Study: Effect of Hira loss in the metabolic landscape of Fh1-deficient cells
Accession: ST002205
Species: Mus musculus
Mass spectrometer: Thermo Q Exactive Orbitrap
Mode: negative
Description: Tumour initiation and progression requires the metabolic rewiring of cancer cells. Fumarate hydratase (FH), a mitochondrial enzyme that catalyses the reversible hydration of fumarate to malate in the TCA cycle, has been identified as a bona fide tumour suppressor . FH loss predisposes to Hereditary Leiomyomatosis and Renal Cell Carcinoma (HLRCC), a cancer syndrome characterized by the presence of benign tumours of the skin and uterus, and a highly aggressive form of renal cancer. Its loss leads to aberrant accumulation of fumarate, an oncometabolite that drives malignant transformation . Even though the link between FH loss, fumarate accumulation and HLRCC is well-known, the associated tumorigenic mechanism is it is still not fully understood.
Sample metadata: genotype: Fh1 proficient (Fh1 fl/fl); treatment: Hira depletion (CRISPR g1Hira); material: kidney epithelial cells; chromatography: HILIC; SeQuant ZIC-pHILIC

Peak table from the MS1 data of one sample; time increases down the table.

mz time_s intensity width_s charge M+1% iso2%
386.183 208 3.1e5 13 - - -
342.135 208 2.9e5 13 1 26 -
229.072 208 2.8e5 62 - - -
80.917 208 2.5e5 69 - - -
307.167 208 1.6e5 15 - - -
194.119 208 1.5e5 15 - - -
204.064 208 1.5e5 9 - - -
416.015 208 1.4e5 8 - - -
325.185 208 1.3e5 19 - - -
280.079 208 1.3e5 9 - - -
141.003 208 1.1e5 23 - - -
188.093 208 1.0e5 6 - - -
272.884 208 8.9e4 37 - - -
217.083 209 1.0e6 12 - - -
215.057 209 4.9e5 45 - - -
375.160 209 4.4e5 8 - - -
269.104 209 3.4e5 17 - - -
351.133 209 3.4e5 9 - - -
315.097 209 3.2e5 10 - - -
240.088 209 2.9e5 22 - - -
222.792 209 2.7e5 34 - - -
203.068 209 2.6e5 15 - - -
233.084 209 2.5e5 8 - - -
173.093 209 1.4e5 7 - - -
418.188 209 1.2e5 9 - - -
257.067 209 1.1e5 8 - - -
263.024 209 1.1e5 7 - - -
449.178 209 1.0e5 12 - - -
317.140 209 1.0e5 16 - - -
419.012 209 9.9e4 20 - - -
329.125 209 8.2e4 16 - - -
306.059 210 7.7e5 9 1 12 -
136.992 210 6.6e5 28 - - -
184.062 210 6.3e5 71 - - -
187.073 210 6.0e5 38 1 11 -
265.148 210 5.4e5 22 1 16 -
408.142 210 4.5e5 8 - - -
201.088 210 3.5e5 9 - - -
343.064 210 2.8e5 10 - - -
328.156 210 2.6e5 13 - - -
239.112 210 2.5e5 22 - - -
115.921 210 2.0e5 10 - - -
165.069 210 1.9e5 10 - - -
311.169 210 1.6e5 14 - - -
208.935 210 1.6e5 10 - - -
223.040 210 1.6e5 9 - - -
189.058 210 1.4e5 8 - - -
324.987 210 1.4e5 9 - - -
103.040 210 1.4e5 19 - - -
242.104 210 1.3e5 14 - - -
230.115 210 1.2e5 10 - - -
325.156 210 1.2e5 17 - - -
244.120 210 1.2e5 13 - - -
367.119 210 9.6e4 10 - - -
317.125 210 9.4e4 21 - - -
260.060 210 9.3e4 7 - - -
271.083 210 9.0e4 16 - - -
326.125 210 8.5e4 12 - - -
195.906 210 8.3e4 15 - - -
372.106 211 6.4e5 10 1 14 -
243.063 211 3.5e5 9 - - -
310.130 211 2.8e5 13 - - -
224.791 211 2.2e5 38 - - -
204.088 211 2.2e5 12 - - -
259.083 211 1.5e5 21 - - -
342.086 211 1.2e5 13 - - -
261.114 211 1.1e5 7 - - -
192.067 211 1.1e5 12 - - -
259.130 211 1.1e5 9 - - -
229.083 211 1.0e5 10 - - -
231.088 211 9.2e4 15 - - -
140.987 211 8.8e4 24 - - -
383.077 211 8.7e4 7 - - -
106.041 212 2.2e5 7 - - -
322.989 212 1.5e5 9 - - -
125.900 212 1.2e5 9 - - -
173.057 212 1.1e5 21 - - -
140.011 212 9.6e4 21 - - -
300.146 212 8.5e4 12 - - -
510.247 213 1.1e5 22 - - -
317.018 213 9.1e4 12 - - -
161.063 213 8.3e4 7 - - -
239.040 215 2.4e5 12 - - -
257.078 215 2.4e5 42 - - -
374.121 215 1.1e5 9 - - -
355.098 215 1.0e5 13 - - -
238.044 215 9.8e4 10 - - -
264.109 215 9.6e4 6 - - -
245.078 215 9.1e4 8 - - -
91.040 216 7.0e5 16 - - -
125.900 216 1.4e5 17 - - -
189.077 216 8.3e4 32 - - -
93.035 217 1.0e6 6 - - -
80.965 217 3.2e5 43 - - -
156.964 218 7.5e5 9 - - -
76.970 218 2.0e5 38 - - -
158.959 218 8.5e4 8 - - -
320.012 219 1.8e5 17 - - -
268.946 220 4.0e5 7 - - -
346.924 220 1.3e5 8 - - -
135.031 222 1.4e5 10 - - -
93.035 223 1.1e6 10 - - -
130.082 223 8.6e4 10 - - -
138.020 224 8.1e5 9 - - -
251.032 226 9.2e4 9 - - -
193.072 229 1.1e5 12 - - -
356.172 229 9.2e4 16 - - -
137.025 230 1.0e5 17 - - -
167.054 230 9.9e4 16 - - -
273.077 231 1.0e6 10 1 9 -
444.200 231 7.5e5 15 1 23 -
484.165 231 1.5e5 10 - - -
209.949 231 1.3e5 9 - - -
226.084 231 9.7e4 10 - - -
569.143 231 8.9e4 7 - - -
314.931 231 8.7e4 20 - - -
128.030 232 3.2e5 27 - - -
300.121 232 1.2e5 19 - - -
152.003 232 1.0e5 15 - - -
237.092 232 9.2e4 19 - - -
530.181 232 8.9e4 12 - - -
266.064 232 8.7e4 17 - - -
449.179 233 2.4e5 13 1 24 -
224.763 233 1.9e5 23 - - -
264.743 233 1.7e5 28 - - -
236.060 234 3.1e5 13 - - -
236.954 234 1.5e5 14 - - -
130.051 234 1.2e5 10 - - -
465.189 234 1.2e5 12 - - -
220.767 234 1.2e5 20 - - -
237.951 234 1.1e5 15 - - -
374.110 234 1.0e5 12 - - -
138.020 236 8.1e5 7 - - -
313.932 236 6.1e5 16 - - -
128.030 236 5.8e5 5 - - -
247.094 236 3.1e5 13 1 10 -
222.765 236 2.8e5 21 - - -
111.020 237 5.1e5 7 - - -
213.013 237 4.3e5 19 - - -
280.079 237 3.3e5 8 - - -
191.031 237 2.2e5 9 - - -
125.901 237 1.2e5 13 - - -
85.029 238 3.9e5 191 - - -
158.083 238 2.9e5 20 - - -
131.085 238 2.8e5 13 - - -
127.997 239 3.2e5 12 - - -
177.034 239 3.1e5 16 - - -
266.152 239 1.1e5 5 - - -
220.793 239 9.6e4 15 - - -
150.017 240 3.9e5 21 - - -
240.088 240 2.6e5 79 - - -
128.045 240 2.4e5 13 - - -
282.099 240 2.1e5 191 - - -
130.094 240 2.0e5 10 - - -
128.025 240 1.9e5 6 - - -
128.019 240 1.9e5 8 - - -
270.099 240 1.2e5 9 - - -
185.093 240 9.7e4 16 - - -
132.868 240 8.8e4 10 - - -
95.025 240 8.5e4 6 - - -
226.013 240 8.4e4 8 - - -
279.060 241 1.0e6 14 1 11 -
490.149 241 2.4e5 15 - - -
701.237 241 1.8e5 8 - - -
82.030 241 1.4e5 25 - - -
430.085 241 1.2e5 12 - - -
112.024 241 1.0e5 12 - - -
176.057 242 4.6e5 18 - - -
314.141 242 1.1e5 10 - - -
148.041 242 1.1e5 22 - - -
197.082 242 1.0e5 7 - - -
194.083 242 9.7e4 169 - - -
129.033 244 7.1e5 15 - - -
73.029 244 4.8e5 58 - - -
227.961 244 3.3e5 14 - - -
379.979 244 3.0e5 17 - - -
78.919 244 2.1e5 8 - - -
550.212 244 1.8e5 16 - - -
122.976 244 1.7e5 52 - - -
314.728 244 1.6e5 12 - - -
312.729 244 1.0e5 14 - - -
316.727 244 9.2e4 8 - - -
128.073 245 2.6e5 16 - - -
360.716 245 1.8e5 6 - - -
327.998 245 9.5e4 9 - - -
140.036 245 8.8e4 6 - - -
641.173 245 8.7e4 10 - - -
127.998 246 3.1e5 9 - - -
362.715 246 1.6e5 7 - - -
422.219 246 9.7e4 8 - - -
80.917 247 2.2e5 17 - - -
215.838 247 1.7e5 9 - - -
189.088 248 2.2e5 20 - - -
131.010 248 1.3e5 16 - - -
510.247 248 1.2e5 15 - - -
167.054 248 8.4e4 10 - - -
317.079 249 2.0e5 22 - - -
297.071 249 9.5e4 7 - - -
99.009 249 9.2e4 7 - - -
294.120 251 9.0e4 8 - - -
